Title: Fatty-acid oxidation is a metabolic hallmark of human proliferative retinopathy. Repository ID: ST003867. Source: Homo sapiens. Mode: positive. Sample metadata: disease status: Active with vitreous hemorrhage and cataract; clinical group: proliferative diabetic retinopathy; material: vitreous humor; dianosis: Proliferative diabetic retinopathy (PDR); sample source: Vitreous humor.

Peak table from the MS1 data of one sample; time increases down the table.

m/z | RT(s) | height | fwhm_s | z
216.159 | 124 | 3.3e5 | 4 | -
475.171 | 124 | 3.2e5 | 3 | -
251.146 | 124 | 3.2e5 | 2 | -
510.437 | 124 | 3.2e5 | 2 | -
293.175 | 124 | 3.1e5 | 4 | -
157.122 | 124 | 3.1e5 | 3 | -
217.159 | 124 | 3.1e5 | 4 | -
216.196 | 124 | 3.0e5 | 3 | -
266.211 | 124 | 3.0e5 | 2 | -
285.170 | 124 | 3.0e5 | 5 | -
105.070 | 124 | 2.9e5 | 3 | -
337.201 | 124 | 2.7e5 | 3 | -
189.127 | 124 | 2.7e5 | 3 | -
143.070 | 124 | 2.6e5 | 14 | -
213.148 | 124 | 2.4e5 | 4 | -
291.195 | 124 | 2.3e5 | 3 | -
247.133 | 124 | 2.3e5 | 6 | -
147.080 | 124 | 2.2e5 | 3 | -
152.071 | 124 | 2.1e5 | 4 | -
79.054 | 124 | 2.1e5 | 4 | -
189.091 | 124 | 1.8e5 | 4 | -
229.086 | 124 | 1.7e5 | 3 | -
210.061 | 124 | 9.6e5 | 2 | -
227.212 | 124 | 6.6e5 | 2 | -
317.150 | 124 | 6.3e5 | 3 | -
207.159 | 124 | 6.0e5 | 10 | -
224.092 | 124 | 5.5e5 | 4 | -
235.056 | 124 | 3.7e5 | 3 | -
628.499 | 124 | 3.3e5 | 3 | -
76.039 | 124 | 3.2e5 | 5 | -
184.133 | 124 | 3.1e5 | 4 | -
556.442 | 124 | 3.0e5 | 3 | -
85.028 | 124 | 2.6e5 | 7 | -
557.110 | 124 | 2.5e5 | 2 | -
182.154 | 124 | 1.8e5 | 4 | -
330.046 | 125 | 1.8e6 | 3 | -
383.093 | 125 | 1.8e6 | 3 | -
156.029 | 125 | 6.5e5 | 6 | -
388.049 | 125 | 4.7e5 | 2 | -
614.484 | 125 | 4.3e5 | 4 | -
130.050 | 125 | 4.1e5 | 3 | -
141.110 | 125 | 3.4e5 | 8 | -
550.629 | 125 | 2.9e5 | 5 | -
200.038 | 125 | 2.7e5 | 5 | -
368.082 | 125 | 2.4e5 | 6 | -
338.072 | 125 | 2.3e5 | 2 | -
304.066 | 125 | 1.8e5 | 2 | -
215.089 | 125 | 1.7e5 | 2 | -
146.045 | 125 | 8.1e5 | 7 | -
288.038 | 125 | 2.4e5 | 6 | -
139.050 | 125 | 1.9e5 | 10 | -
408.023 | 125 | 1.8e5 | 4 | -
522.021 | 125 | 1.8e5 | 5 | -
267.082 | 125 | 1.4e5 | 7 | -
283.175 | 126 | 2.6e5 | 13 | -
300.202 | 126 | 1.7e5 | 13 | -
204.050 | 126 | 1.1e5 | 5 | -
141.000 | 126 | 1.7e6 | 7 | 1
230.140 | 126 | 4.0e5 | 10 | 1
262.180 | 126 | 2.7e5 | 6 | -
156.040 | 126 | 2.6e5 | 9 | -
72.081 | 126 | 1.9e5 | 5 | -
161.044 | 126 | 1.1e5 | 7 | -
250.056 | 127 | 7.2e5 | 8 | -
368.088 | 127 | 3.5e5 | 5 | -
242.087 | 127 | 2.9e5 | 7 | -
80.948 | 127 | 2.5e5 | 7 | -
215.089 | 127 | 1.8e5 | 4 | -
658.510 | 127 | 1.3e5 | 6 | -
229.082 | 128 | 1.2e6 | 7 | 1
188.055 | 128 | 1.0e6 | 8 | -
197.056 | 128 | 2.9e5 | 7 | -
130.159 | 128 | 2.4e5 | 7 | -
144.102 | 128 | 2.1e5 | 8 | -
214.085 | 128 | 1.4e5 | 4 | -
461.273 | 128 | 1.3e5 | 6 | -
143.034 | 128 | 1.2e5 | 8 | -
204.123 | 128 | 1.2e5 | 7 | -
127.039 | 128 | 5.7e5 | 9 | -
141.018 | 128 | 3.5e5 | 6 | -
224.076 | 128 | 3.0e5 | 7 | -
160.060 | 128 | 2.3e5 | 7 | -
232.064 | 128 | 1.7e5 | 10 | -
336.053 | 128 | 1.7e5 | 6 | -
177.039 | 129 | 4.9e5 | 6 | -
189.039 | 129 | 3.0e5 | 8 | -
129.018 | 129 | 1.9e5 | 7 | -
347.954 | 129 | 1.8e5 | 8 | -
446.054 | 129 | 1.6e5 | 6 | -
95.013 | 129 | 1.6e5 | 5 | -
444.057 | 129 | 1.5e5 | 7 | -
448.051 | 129 | 1.3e5 | 5 | -
177.043 | 129 | 1.3e5 | 5 | -
193.097 | 129 | 1.2e5 | 8 | -
237.006 | 129 | 1.2e5 | 6 | -
338.050 | 130 | 3.2e5 | 7 | -
340.047 | 130 | 2.3e5 | 8 | -
131.107 | 130 | 1.8e5 | 9 | -
157.050 | 131 | 1.4e5 | 10 | -
123.092 | 132 | 7.2e5 | 54 | 1
